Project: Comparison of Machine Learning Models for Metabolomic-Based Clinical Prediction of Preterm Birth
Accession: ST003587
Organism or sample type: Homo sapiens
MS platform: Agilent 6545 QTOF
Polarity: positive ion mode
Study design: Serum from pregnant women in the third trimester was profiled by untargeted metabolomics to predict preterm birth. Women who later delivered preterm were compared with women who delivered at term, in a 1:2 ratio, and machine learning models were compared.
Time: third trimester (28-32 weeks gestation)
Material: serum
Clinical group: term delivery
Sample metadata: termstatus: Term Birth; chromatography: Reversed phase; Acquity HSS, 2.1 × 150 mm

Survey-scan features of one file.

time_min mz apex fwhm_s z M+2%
4.73 728.413 1.5e3 10 1 -
4.73 296.151 8.5e2 3 - -
4.73 783.946 1.4e3 10 - -
4.74 219.098 1.4e3 3 - -
4.74 350.224 1.2e3 10 - -
4.74 839.982 1.1e3 12 - -
4.75 279.095 1.5e3 3 - -
4.75 301.161 1.3e3 9 - -
4.75 216.099 9.0e2 3 - -
4.75 608.756 8.6e2 3 2 -
4.75 238.142 7.8e2 4 - -
4.75 383.129 1.2e3 5 - -
4.75 597.765 8.3e2 3 2 -
4.76 587.335 8.3e2 13 - -
4.77 323.093 3.3e3 3 - -
4.77 677.397 2.9e3 12 - -
4.77 253.140 1.9e3 7 1 -
4.77 830.476 1.5e3 14 2 -
4.77 775.444 1.3e3 13 - -
4.77 592.345 1.1e3 6 - -
4.77 735.438 5.3e3 17 1 -
4.77 126.091 2.2e3 3 - -
4.77 525.739 1.3e3 3 2 -
4.77 414.234 1.2e3 20 - -
4.78 391.192 2.2e3 7 - -
4.78 251.174 1.6e3 4 - -
4.78 405.758 1.2e3 11 2 -
4.78 495.276 1.1e3 4 - -
4.78 224.090 1.0e3 3 - -
4.78 653.334 8.7e2 3 - -
4.78 838.478 8.6e2 16 - -
4.78 338.160 8.2e2 3 - -
4.79 839.481 1.5e3 12 - -
4.79 886.010 1.0e3 11 2 -
4.79 267.155 1.2e3 12 - -
4.79 831.479 9.3e2 16 - -
4.79 472.283 8.3e2 15 - -
4.80 583.292 2.3e3 3 1 -
4.80 269.135 5.5e3 11 - -
4.80 306.205 3.2e3 3 1 -
4.80 345.150 2.5e3 4 - -
4.80 666.270 8.1e2 5 2 -
4.80 211.141 7.9e2 3 - -
4.81 161.057 2.0e3 3 - -
4.81 864.407 1.5e3 3 1 -
4.81 158.117 1.2e3 3 - -
4.81 189.050 9.3e2 4 - -
4.82 122.059 2.9e3 4 - -
4.82 197.078 2.6e3 4 - -
4.82 698.404 8.3e2 13 1 -
4.82 165.088 3.8e3 4 1 -
4.82 215.125 2.0e3 5 - -
4.83 257.098 9.8e2 4 - -
4.83 942.546 9.5e2 15 - -
4.83 475.323 2.7e3 3 1 -
4.83 95.086 2.0e3 4 - -
4.83 594.343 1.6e3 16 - -
4.83 483.274 1.3e3 12 - -
4.83 608.382 1.3e3 3 - -
4.83 580.344 1.2e3 8 1 -
4.83 120.538 1.0e3 3 - -
4.83 219.060 1.0e3 3 - -
4.83 516.826 8.8e2 13 - -
4.83 213.043 8.1e2 3 - -
4.84 144.549 1.9e3 3 - -
4.84 297.179 1.7e3 4 - -
4.84 311.079 1.6e3 3 - -
4.84 161.096 1.0e3 2 - -
4.84 153.554 9.2e2 4 - -
4.84 123.080 1.9e3 5 - -
4.84 195.118 1.5e3 7 - -
4.84 538.808 1.4e3 15 - -
4.84 191.067 1.4e3 8 - -
4.84 203.065 1.2e3 7 - -
4.85 201.112 2.2e3 8 - -
4.85 788.465 1.9e3 15 1 -
4.85 224.126 1.5e3 3 - -
4.85 895.516 1.1e3 12 2 -
4.85 455.261 9.2e2 3 - -
4.85 247.054 2.4e3 5 - -
4.85 957.571 2.3e3 17 - -
4.85 157.085 2.0e3 5 - -
4.85 137.060 1.8e3 3 - -
4.85 950.548 1.3e3 11 - -
4.85 941.544 1.2e3 13 2 -
4.85 151.075 9.6e2 4 - -
4.86 109.101 1.0e3 9 - -
4.86 997.579 9.4e2 13 2 -
4.87 461.292 1.1e3 12 - -
4.87 97.065 1.1e3 5 - -
4.87 249.079 9.4e2 3 - -
4.87 141.536 8.6e2 4 - -
4.87 172.133 1.8e3 9 - -
4.87 263.124 1.7e3 4 - -
4.87 958.572 1.3e3 17 - -
4.87 951.050 1.0e3 10 - -
4.87 252.122 9.2e2 3 - -
4.87 483.776 8.1e2 11 - -
4.88 229.104 6.6e3 6 1 -
4.88 352.164 3.9e3 3 1 -
4.88 846.505 3.4e3 17 1 -
4.88 317.155 2.4e3 10 - -
4.88 212.125 1.4e3 9 - -
4.88 360.174 9.6e2 4 - -
4.89 372.224 1.9e3 3 1 -
4.89 315.136 1.9e3 4 - -
4.89 900.528 8.7e2 17 - -
4.89 253.104 6.7e3 4 1 -
4.89 227.088 1.3e3 6 - -
4.89 140.107 9.8e2 4 - -
4.90 325.156 1.1e3 3 - -
4.91 539.310 1.5e3 10 - -
4.91 182.087 1.4e3 9 - -
4.91 182.190 1.7e3 3 - -
4.91 627.318 1.2e3 3 1 -
4.91 703.413 9.6e2 12 1 -
4.91 809.471 9.3e2 11 - -
4.92 217.154 2.2e3 3 - -
4.92 265.140 1.6e3 12 - -
4.92 246.169 1.3e3 4 - -
4.92 899.532 1.0e3 15 - -
4.93 227.125 2.0e3 5 - -
4.93 337.699 1.5e3 3 2 -
4.93 594.844 1.1e3 16 - -
4.93 657.366 4.6e3 3 1 8
4.93 199.093 3.2e3 3 1 -
4.93 383.195 2.0e3 3 1 -
4.93 649.877 1.5e3 15 2 -
4.93 261.109 1.3e3 7 - -
4.93 297.093 1.2e3 3 - -
4.93 865.505 8.0e2 13 - -
4.93 652.407 7.8e2 4 - -
4.94 329.185 1.3e3 3 - -
4.95 178.086 1.2e3 4 - -
4.95 705.912 1.2e3 15 - -
4.95 136.075 1.1e3 4 - -
4.95 345.187 1.0e3 9 - -
4.95 109.064 2.1e3 5 - -
4.95 169.086 2.0e3 4 - -
4.95 140.094 1.6e3 4 - -
4.95 132.080 8.5e2 3 - -
4.96 183.101 1.6e3 4 - -
4.96 279.180 2.2e3 3 1 -
4.96 191.115 2.1e3 3 - -
4.96 761.447 1.5e3 14 - -
4.96 435.218 1.4e3 6 - -
4.97 465.265 4.4e3 5 1 -
4.97 742.301 9.0e2 3 - -
4.97 382.187 8.9e2 3 2 -
4.98 263.124 2.0e3 4 - -
4.98 213.146 9.7e2 3 - -
4.98 291.119 8.0e2 5 - -
4.98 705.412 1.7e3 16 1 -
4.99 211.130 1.3e3 4 - -
4.99 179.064 5.2e3 4 1 -
4.99 337.109 1.6e3 4 - -
5.00 761.947 8.4e2 14 - -
5.00 207.099 5.1e3 6 - -
5.00 873.014 7.9e2 14 - -
5.00 236.125 7.8e2 4 - -
5.01 231.122 2.3e3 3 - -
5.01 816.480 1.6e3 13 1 -
5.01 347.167 1.4e3 4 2 -
5.01 196.094 1.2e3 5 - -
5.01 760.944 1.5e3 14 - -
5.01 164.556 1.3e3 3 - -
5.01 175.073 1.3e3 4 - -
5.01 372.224 1.1e3 4 - -
5.01 702.397 9.4e2 3 - -
5.02 359.712 1.9e3 3 2 -
5.02 221.078 1.0e3 4 - -
5.03 351.199 1.2e3 3 2 -
5.03 701.391 2.2e3 3 - -
5.03 928.048 1.2e3 14 - -
5.04 279.119 3.4e3 4 1 -
5.04 361.182 2.9e3 8 - -
5.04 872.012 1.3e3 12 2 -
5.04 111.080 3.7e3 4 1 -
5.04 239.088 3.6e3 4 1 -
5.04 816.980 1.5e3 12 - -
5.05 235.094 5.8e3 3 1 -
5.05 181.083 2.8e3 3 - -
5.05 210.110 2.1e3 4 - -
5.05 153.090 2.0e3 9 - -
5.05 257.098 1.5e3 3 - -
5.05 255.120 6.5e3 4 1 -
5.05 114.091 1.6e3 3 - -
5.05 928.549 9.3e2 15 - -
5.05 171.101 8.4e2 7 - -
5.06 386.273 9.9e2 7 - -
5.07 199.094 5.3e3 4 1 -
5.07 219.098 1.1e3 6 - -
5.08 221.114 4.1e3 9 1 -
5.08 201.111 7.9e2 3 - -
5.09 150.089 2.5e3 7 - -
5.09 927.547 1.4e3 15 - -
5.09 359.166 1.2e3 7 - -
5.09 401.176 1.1e3 4 - -
5.09 244.107 9.4e2 4 - -
5.09 177.088 2.6e3 3 1 -
